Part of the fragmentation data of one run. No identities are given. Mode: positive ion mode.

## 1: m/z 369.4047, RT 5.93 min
mz: 95.0855,160.0849,172.0836,184.0833,202.1111,267.2769,268.2468,324.3292,325.3294,367.2309
Int.: 6,6,5,6,5,5,5,100,41,5

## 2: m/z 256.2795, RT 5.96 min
mz: 74.0693,79.0567,88.0784,93.0762,118.0681,125.0990,151.1330,163.1556,172.1754,209.0745
Int.: 86,100,55,48,52,64,69,74,60,67

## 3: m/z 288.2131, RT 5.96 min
mz: 130.0623,146.0618,174.0623,175.0638,176.0737,186.0569,188.0714,189.0804,202.0927,286.1795
Int.: 6,16,11,100,7,69,42,12,9,97

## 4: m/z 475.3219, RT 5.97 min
mz: 166.9880,191.1456,204.0819,251.0475,261.8339,307.1112,319.2463,363.1776,364.1846,389.3942
Int.: 10,9,11,86,17,100,8,39,13,8

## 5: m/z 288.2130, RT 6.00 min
mz: 146.0608,174.0556,175.0657,176.0728,186.0580,187.0629,188.0738,202.0874,259.1493,286.1813
Int.: 21,11,85,9,51,16,34,8,7,100

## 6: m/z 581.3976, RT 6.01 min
mz: 250.1785,270.1815,302.1933,310.1786,356.3444,385.2091,411.2618,415.2805,435.3033,540.1100
Int.: 32,32,29,31,36,47,34,30,100,29

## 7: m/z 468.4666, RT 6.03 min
mz: 102.0939,155.1878,239.0742,256.2031,311.2959,312.2959,313.2625,342.9259,368.3548,369.3607
Int.: 13,6,6,7,42,9,13,11,100,13

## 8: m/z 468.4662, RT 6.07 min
mz: 219.1749,311.2903,312.2987,328.3258,329.3356,354.3379,368.3529,369.3538,370.3521,445.2616
Int.: 9,35,18,28,15,8,100,22,9,11

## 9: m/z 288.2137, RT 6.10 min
mz: 146.0570,147.0700,174.0559,175.0662,186.0568,187.0577,188.0721,189.0839,202.0911,286.1831
Int.: 11,9,15,90,47,10,29,12,22,100

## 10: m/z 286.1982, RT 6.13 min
mz: 83.0851,130.0627,146.0609,158.0593,175.0639,176.0726,184.0836,186.0588,188.0702,284.3278
Int.: 9,10,15,10,100,11,10,68,21,12

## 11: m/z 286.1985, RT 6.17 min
mz: 118.0685,146.0647,147.0685,174.0545,175.0651,186.0592,188.0742,189.0723,203.0939,236.1368
Int.: 12,18,21,15,80,100,46,25,18,13

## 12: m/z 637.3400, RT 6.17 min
mz: 147.1228,337.0244,338.0307,355.0349,393.0858,469.1208,525.1859,581.2430,582.2512,583.2493
Int.: 12,45,15,14,34,12,26,100,35,14

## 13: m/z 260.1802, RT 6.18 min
mz: 146.0602,147.0729,175.0675,186.0533,188.0715,218.1105,246.1227,258.1452
Int.: 26,36,100,45,28,15,18,45

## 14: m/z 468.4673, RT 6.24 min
mz: 85.0960,95.0917,128.1002,311.3028,312.2946,328.3265,329.3282,368.3550,369.3515,370.8064
Int.: 6,5,8,40,15,9,10,100,18,5

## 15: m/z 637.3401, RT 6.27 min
mz: 147.1185,227.0472,337.0262,338.0263,393.0861,394.0920,525.1903,560.4739,581.2408,582.2465
Int.: 37,17,53,18,43,13,59,14,100,40

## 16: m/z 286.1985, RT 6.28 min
mz: 174.0614,175.0656,176.0697,186.0557,187.0595,188.0706,189.0906,202.0932,234.1230,284.2909
Int.: 24,100,12,75,11,29,13,11,12,10

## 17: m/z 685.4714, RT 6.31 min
mz: 260.1667,286.2013,311.2017,326.2552,331.2709,337.2020,350.2473,573.3591,665.4761
Int.: 91,77,100,66,69,57,63,60,63

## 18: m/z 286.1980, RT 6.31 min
mz: 146.0612,172.0757,175.0638,186.0535,187.0592,188.0754,200.0727,202.0844,272.2065,284.3358
Int.: 58,19,55,100,35,45,32,17,15,12

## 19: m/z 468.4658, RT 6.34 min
mz: 81.0759,85.0671,97.0661,102.0880,311.2958,312.3030,328.3244,368.3586,369.3531,394.3629
Int.: 12,21,12,11,54,25,33,100,35,18

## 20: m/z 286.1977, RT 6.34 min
mz: 147.0661,148.1010,159.0709,174.0564,175.0645,186.0577,188.0706,201.0829,240.1402,272.1941
Int.: 46,16,17,34,73,100,50,13,13,26

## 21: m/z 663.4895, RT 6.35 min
mz: 383.1396,384.1373,439.1979,440.2077,495.2674,496.2668,551.3270,552.3398,607.3943,639.1229
Int.: 20,27,87,23,100,24,72,42,42,15

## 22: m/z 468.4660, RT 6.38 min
mz: 93.0703,167.1450,311.2956,312.3013,328.3206,343.3391,368.3513,369.3545,370.3528,381.2132
Int.: 8,9,34,18,25,11,100,12,10,8

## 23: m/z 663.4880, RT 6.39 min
mz: 307.1110,327.0872,383.1411,439.2054,440.2031,495.2625,496.2686,551.3261,552.3314,607.4047
Int.: 11,12,31,83,15,100,38,79,35,18

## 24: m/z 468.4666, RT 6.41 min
mz: 84.0756,102.0932,207.1991,311.2955,312.3019,328.3216,330.6673,368.3523,369.3499,390.3137
Int.: 8,8,8,41,18,33,9,100,27,8

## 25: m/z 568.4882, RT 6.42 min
mz: 102.0949,151.1490,245.0935,294.0612,295.0696,311.2942,312.2970,368.3528,369.3515,369.7271
Int.: 5,7,6,15,14,22,6,100,13,5

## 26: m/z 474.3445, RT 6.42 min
mz: 174.0374,203.1819,250.0678,306.1314,313.3186,347.1878,362.1906,455.4061,465.2658,471.3719
Int.: 17,9,17,37,12,11,100,10,9,16

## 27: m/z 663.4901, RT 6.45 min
mz: 327.0787,383.1449,439.2019,440.2091,495.2656,496.2677,551.3281,552.3384,607.3918,608.3926
Int.: 22,54,61,36,100,45,88,22,30,14

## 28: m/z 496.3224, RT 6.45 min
mz: 124.1210,139.1122,260.2080,269.1052,275.1183,330.2974,339.1715,365.1782,367.1954,494.2967
Int.: 85,91,71,79,79,100,76,91,74,74

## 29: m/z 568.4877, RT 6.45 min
mz: 135.1194,213.1874,265.2636,284.2981,286.1859,294.0586,311.2951,368.3531,369.3599,426.4879
Int.: 9,12,10,12,8,35,32,100,15,8

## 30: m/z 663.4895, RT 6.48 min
mz: 327.0846,383.1348,439.2047,440.2095,495.2649,496.2698,551.3314,552.3304,607.3901,608.3997
Int.: 11,11,68,27,100,34,64,19,28,15

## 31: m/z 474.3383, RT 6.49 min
mz: 202.1121,230.0941,250.0687,287.0436,306.1277,362.1920,363.1975,384.3943,418.2621,471.3505
Int.: 8,14,54,9,43,100,43,8,11,14

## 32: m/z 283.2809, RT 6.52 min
mz: 105.0721,169.0793,175.0588,180.0610,183.0707,186.0603,198.0999,226.1010,227.1095,265.2620
Int.: 12,9,12,9,22,13,10,100,16,10

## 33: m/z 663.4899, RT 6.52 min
mz: 327.0793,383.1425,439.2048,440.2112,495.2660,496.2721,551.3276,552.3317,607.3942,608.3981
Int.: 13,42,48,11,100,35,56,41,23,14

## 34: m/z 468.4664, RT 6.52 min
mz: 102.0978,123.1291,311.2980,312.3025,314.1033,328.3369,368.3522,369.3571,436.3912,460.2768
Int.: 10,9,63,7,8,11,100,29,6,7

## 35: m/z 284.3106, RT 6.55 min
mz: 105.0674,135.1119,172.0757,175.0640,186.0604,201.0766,214.2122,226.1016,227.1036,282.1593
Int.: 21,26,22,49,100,24,23,53,23,44

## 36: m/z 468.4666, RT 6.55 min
mz: 85.0679,122.1054,123.1217,247.2740,271.1049,311.2988,314.1049,328.3253,368.3537,369.3497
Int.: 8,9,8,6,7,40,11,24,100,33

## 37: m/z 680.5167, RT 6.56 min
mz: 287.7020,383.1451,439.2077,440.2072,495.2659,496.2666,551.3271,607.3932,608.4005,663.4515
Int.: 15,48,63,36,100,30,43,61,32,32

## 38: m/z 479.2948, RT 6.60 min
mz: 154.1572,172.1089,233.2267,285.0267,439.1295,476.0792,476.4409,477.3456
Int.: 100,97,73,70,42,67,76,79

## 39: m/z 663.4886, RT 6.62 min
mz: 327.0820,383.1375,439.2039,440.2064,495.2662,496.2712,551.3245,552.3300,607.3919,608.3965
Int.: 13,39,82,14,100,34,49,38,31,10

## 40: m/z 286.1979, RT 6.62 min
mz: 71.0963,172.0755,175.0659,176.0783,186.0538,187.0617,188.0794,190.1252,202.0869,284.2970
Int.: 26,28,100,32,62,35,41,24,28,29

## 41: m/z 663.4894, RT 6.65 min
mz: 327.0791,383.1379,384.1410,439.2043,440.2054,495.2636,496.2684,551.3272,552.3311,607.3922
Int.: 11,36,18,57,17,100,34,83,21,34

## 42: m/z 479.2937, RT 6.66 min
mz: 435.2585,441.1157,476.3156
Int.: 91,100,100

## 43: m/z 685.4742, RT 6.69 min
mz: 133.0968,378.0339,385.3183,408.2067,441.0759,496.2726,497.2747,535.8974,538.4087,552.3475
Int.: 48,46,37,40,38,100,67,38,44,53

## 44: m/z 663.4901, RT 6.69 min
mz: 327.0815,383.1385,439.2026,440.2044,495.2662,496.2687,551.3289,552.3294,607.3889,608.3931
Int.: 8,29,41,14,100,21,61,17,27,12

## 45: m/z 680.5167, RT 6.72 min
mz: 383.1396,439.2060,495.2692,496.2713,551.3299,552.3331,607.3928,608.3994,663.4460,664.4482
Int.: 33,70,89,53,100,25,73,32,30,29

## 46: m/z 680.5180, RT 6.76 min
mz: 383.1438,439.2029,495.2649,496.2712,551.3277,552.3279,607.3918,608.3917,663.4459,664.4769
Int.: 43,59,100,54,80,41,64,30,28,18

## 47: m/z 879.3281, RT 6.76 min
mz: 116.0561,172.1168,217.1103,268.0269,286.0373,471.1034,472.1072,473.1039,474.1024,475.1013
Int.: 9,32,7,3,6,100,18,41,8,7

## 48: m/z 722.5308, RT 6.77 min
mz: 326.9116,409.2376,439.1994,495.2666,496.2719,551.3370,607.3885,663.4637,685.4361,686.4405
Int.: 3,3,13,19,7,15,12,5,100,9

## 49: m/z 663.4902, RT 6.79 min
mz: 327.0782,383.1414,439.2019,440.2098,495.2665,496.2689,551.3285,552.3305,607.3894,608.3878
Int.: 11,38,60,15,100,21,45,20,24,9

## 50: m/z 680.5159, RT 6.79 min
mz: 383.1373,439.2010,440.2034,495.2643,496.2719,551.3286,552.3321,607.3922,608.3992,663.4572
Int.: 16,68,21,100,24,47,17,76,16,41

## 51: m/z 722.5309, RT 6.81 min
mz: 327.0894,383.1404,439.1941,495.2615,496.2729,551.3259,607.3923,608.3969,685.4331,686.4396
Int.: 8,7,15,32,9,25,34,12,100,28

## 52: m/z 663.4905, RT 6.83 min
mz: 327.0758,383.1403,439.2028,440.2069,495.2643,496.2672,551.3286,552.3324,607.3894,608.3934
Int.: 12,33,58,14,100,29,70,25,24,11

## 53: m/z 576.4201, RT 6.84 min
mz: 144.0757,153.1379,215.0521,240.9598,241.9701,243.1812,299.0327,347.1693,445.2077,507.2665
Int.: 64,64,54,50,52,56,56,56,100,62

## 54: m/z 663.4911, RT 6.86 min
mz: 327.0783,383.1363,439.2032,440.2107,495.2628,496.2693,551.3294,552.3336,607.3894,608.3885
Int.: 12,38,64,16,100,20,64,16,26,9

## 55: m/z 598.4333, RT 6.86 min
mz: 85.1041,179.1017,180.1097,188.1002,266.1629,309.1914,365.2303,381.2247,565.8579,596.3030
Int.: 33,53,40,67,51,33,44,33,33,100

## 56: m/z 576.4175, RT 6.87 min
mz: 89.0501,133.0891,188.1002,199.0959,255.2240,421.2374,459.7685,537.3148,573.3726,574.4344
Int.: 37,21,36,30,25,33,24,100,23,25

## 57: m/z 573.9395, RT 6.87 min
mz: 89.0682,97.1034,431.6617,445.3016,567.0563
Int.: 100,61,59,49,84

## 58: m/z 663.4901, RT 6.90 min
mz: 327.0804,383.1389,439.2024,440.2048,495.2667,496.2694,551.3300,552.3314,607.3905,608.3962
Int.: 9,25,51,11,100,25,70,21,25,8

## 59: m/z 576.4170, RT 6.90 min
mz: 166.0918,196.1216,281.2943,289.1630,377.2657,378.2196,457.2716,527.3734,556.0916,558.4840
Int.: 44,42,45,30,31,100,32,45,32,34

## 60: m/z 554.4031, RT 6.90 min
mz: 85.1015,183.2112,366.3279,387.1595,512.4193,534.4669,552.6700
Int.: 89,77,69,54,100,60,74

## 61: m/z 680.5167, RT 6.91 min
mz: 383.1433,439.2009,495.2633,496.2703,551.3270,552.3305,607.3887,608.3901,663.4564,664.4601
Int.: 25,71,100,29,83,22,76,16,28,22

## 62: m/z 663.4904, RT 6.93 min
mz: 327.0789,383.1404,439.2022,440.2052,495.2655,496.2694,551.3296,552.3296,607.3907,608.3929
Int.: 8,32,55,15,100,25,59,19,27,9

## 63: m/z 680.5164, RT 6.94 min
mz: 383.1368,439.2003,440.2041,495.2668,496.2699,551.3288,552.3342,607.3909,608.3955,663.4561
Int.: 17,85,24,100,50,70,20,98,35,28

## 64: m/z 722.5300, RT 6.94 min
mz: 439.2027,495.2630,496.2659,551.3264,552.3272,607.3903,608.3934,663.4525,683.2323,685.4319
Int.: 23,62,16,47,15,31,15,18,15,100

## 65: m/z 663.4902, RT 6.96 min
mz: 327.0798,383.1401,439.2035,440.2077,495.2671,496.2673,551.3282,552.3323,607.3939,608.3957
Int.: 8,23,59,14,100,28,63,20,22,10

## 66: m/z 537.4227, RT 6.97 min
mz: 171.0655,286.1761,371.2121,495.2869,534.3939
Int.: 45,100,72,43,51

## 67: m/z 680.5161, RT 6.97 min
mz: 383.1524,439.2027,440.2030,495.2658,496.2805,551.3365,607.3915,608.3967,609.3958,663.4617
Int.: 22,42,26,100,23,84,57,42,28,27

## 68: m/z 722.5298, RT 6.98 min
mz: 439.2088,495.2689,496.2729,551.3236,607.3912,663.4494,683.2332,684.2309,685.4323,686.4357
Int.: 29,71,22,29,28,21,45,18,100,21

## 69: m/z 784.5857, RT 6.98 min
mz: 122.1007,123.1005,184.0751,383.1572,393.3170,440.3001,496.2742,552.3260,607.3938,608.3856
Int.: 100,29,5,4,10,4,6,10,7,5

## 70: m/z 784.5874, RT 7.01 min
mz: 122.0998,123.0971,124.0924,216.1202,309.2270,393.2958,394.3105,413.2592,607.4031,732.5280
Int.: 100,26,13,6,4,9,13,9,9,6

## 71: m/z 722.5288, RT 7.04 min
mz: 439.2015,440.2021,495.2757,496.2682,551.3212,552.3273,607.3840,683.2249,685.4357,686.4413
Int.: 28,11,22,11,32,10,20,16,100,12

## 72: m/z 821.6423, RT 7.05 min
mz: 158.0992,160.0728,161.1101,162.1202,296.3397,341.3470,413.2715,685.4430,686.4330,698.6506
Int.: 57,55,96,100,40,39,45,52,55,43

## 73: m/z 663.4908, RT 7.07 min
mz: 327.0783,383.1421,439.2021,440.2051,495.2670,496.2697,551.3300,552.3321,607.3916,608.3973
Int.: 9,24,55,11,100,19,62,23,22,10

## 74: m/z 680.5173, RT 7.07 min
mz: 383.1416,439.2066,495.2636,496.2574,497.2788,551.3325,552.3342,607.3944,608.4055,663.4515
Int.: 22,100,88,17,8,70,18,48,17,14

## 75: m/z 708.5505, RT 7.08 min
mz: 439.2047,440.2133,495.2647,496.2668,551.3321,552.3226,607.3923,608.4066,609.3859,663.4601
Int.: 47,22,100,17,48,33,91,24,20,71

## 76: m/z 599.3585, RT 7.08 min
mz: 189.1692,213.1692,235.0514,260.1703,286.1912,445.3175,471.1153,597.0270
Int.: 45,60,44,100,89,49,40,40

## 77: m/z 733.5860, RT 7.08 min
mz: 150.1326,219.1194,307.2795,395.3388,595.1907,677.5016,677.6509,687.4923,689.4323
Int.: 37,49,41,100,41,37,67,49,61

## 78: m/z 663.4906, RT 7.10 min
mz: 327.0812,383.1431,384.1421,439.2043,440.2093,495.2678,496.2683,551.3288,552.3339,607.3938
Int.: 10,26,8,53,14,100,25,67,16,24

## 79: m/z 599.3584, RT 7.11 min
mz: 82.9519,123.1221,177.0869,259.1609,260.1674,371.2500
Int.: 29,39,43,36,100,34

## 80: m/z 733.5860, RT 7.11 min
mz: 211.1083,314.2120,398.2889,407.3973,439.2054,449.3214,495.2883,508.0734,552.1929,561.3671
Int.: 77,75,58,77,100,80,65,52,68,85

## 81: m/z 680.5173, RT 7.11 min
mz: 439.2107,440.2137,495.2675,496.2605,551.3292,552.3339,607.3936,608.3984,663.4704,664.4608
Int.: 53,18,100,42,79,29,85,26,33,34

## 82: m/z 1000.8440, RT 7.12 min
mz: 439.1973,495.2667,496.2621,551.3278,552.3276,607.3937,608.3931,663.4547,664.4539,665.4560
Int.: 14,98,32,100,23,94,47,84,40,11

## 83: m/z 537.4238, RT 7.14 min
mz: 87.0290,107.0826,111.9649,127.0420,224.1285,227.0579,258.1553,369.2128,371.1994,417.3358
Int.: 77,63,81,51,77,56,53,100,63,63

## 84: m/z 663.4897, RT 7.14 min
mz: 327.0825,383.1408,439.2013,440.2087,495.2661,496.2684,551.3252,552.3309,607.3885,608.3972
Int.: 13,24,69,16,100,26,91,26,26,14

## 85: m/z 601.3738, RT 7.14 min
mz: 102.0965,114.0925,260.1664,261.1131,375.2012,376.8450,427.3430,561.3799,598.4489,599.3436
Int.: 22,36,22,30,20,35,20,20,13,100

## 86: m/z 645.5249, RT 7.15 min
mz: 260.1664,274.2304,297.2282,314.2220,438.2958,601.3406,602.3432,603.3567,643.4437
Int.: 9,7,9,11,12,100,66,24,7

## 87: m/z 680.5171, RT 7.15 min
mz: 383.1406,439.1970,440.1926,495.2662,496.2674,551.3293,552.3303,607.3882,608.3947,663.4539
Int.: 21,75,26,100,44,80,51,84,23,24

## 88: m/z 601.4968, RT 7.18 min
mz: 190.0547,213.1495,260.1682,423.1759,521.5488,545.3366,555.3547,563.4349,598.3475,599.3405
Int.: 42,54,51,54,61,42,58,40,58,100

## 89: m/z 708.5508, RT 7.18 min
mz: 384.1489,439.1974,440.2152,495.2599,496.2582,551.3241,552.3339,607.3883,608.4051,663.4489
Int.: 16,35,15,100,21,53,18,57,34,27

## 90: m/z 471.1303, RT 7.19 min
mz: 116.0546,117.0507,172.1158,286.0388,312.2925,429.3120,440.3660,443.1256,464.2349,469.3832
Int.: 20,6,25,6,8,5,5,5,6,100

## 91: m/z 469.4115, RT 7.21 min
mz: 149.1417,172.1217,197.0865,228.2116,239.1723,278.1068,322.2717,427.3556,429.3080,466.4392
Int.: 23,100,32,20,27,22,24,36,30,52

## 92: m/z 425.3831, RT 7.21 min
mz: 136.1135,146.0676,241.1973,247.2433,276.2709,324.3231,353.6662,368.2575,391.2583,423.3241
Int.: 40,23,23,34,36,26,32,27,31,100

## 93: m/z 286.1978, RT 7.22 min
mz: 149.0717,174.0456,175.0621,184.0833,186.0564,187.0546,188.0688,198.0899,203.0909,284.3052
Int.: 13,14,20,30,100,23,35,26,15,14

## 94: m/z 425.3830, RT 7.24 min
mz: 129.0831,226.2133,365.2670,365.3889,391.2636,407.2974,408.3018,409.3066,422.3093,423.3243
Int.: 3,3,6,3,4,19,6,5,4,100

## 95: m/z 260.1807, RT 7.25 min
mz: 131.0676,147.0668,159.0704,171.0567,175.0686,186.0562,187.0615,188.0741,214.0998,258.1447
Int.: 23,31,64,16,100,56,28,25,19,38

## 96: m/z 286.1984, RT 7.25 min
mz: 146.1061,174.0591,175.0617,186.0593,188.0741,189.0806,198.0960,200.0670,243.1116,284.2952
Int.: 9,6,57,100,8,6,9,10,8,8

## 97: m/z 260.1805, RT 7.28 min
mz: 143.0710,146.0674,147.0733,159.0621,174.0513,175.0668,176.0735,186.0529,188.0798,206.0900
Int.: 9,12,27,12,17,100,20,13,12,11

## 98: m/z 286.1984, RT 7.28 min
mz: 142.0664,146.0639,147.0705,174.0583,175.0651,186.0564,188.0707,189.0804,200.0682,240.1489
Int.: 10,17,14,11,100,73,33,14,10,10

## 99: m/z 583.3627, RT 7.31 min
mz: 185.1056,219.1754,303.1808,312.3045,469.3449,497.2876,498.3073,519.3978,580.4470,581.3576
Int.: 48,49,54,43,46,100,34,36,46,54

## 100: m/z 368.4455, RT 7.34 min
mz: 102.0905,139.9332,200.1687,284.2952,285.2963,319.1119,324.3282,365.2934,366.3860
Int.: 24,33,23,100,19,19,30,17,21

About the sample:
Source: Pseudomonas aeruginosa
Acquired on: microTOF LC
Strain: PA14
Genotype: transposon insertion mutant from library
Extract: ethyl acetate/methanol
Dataset: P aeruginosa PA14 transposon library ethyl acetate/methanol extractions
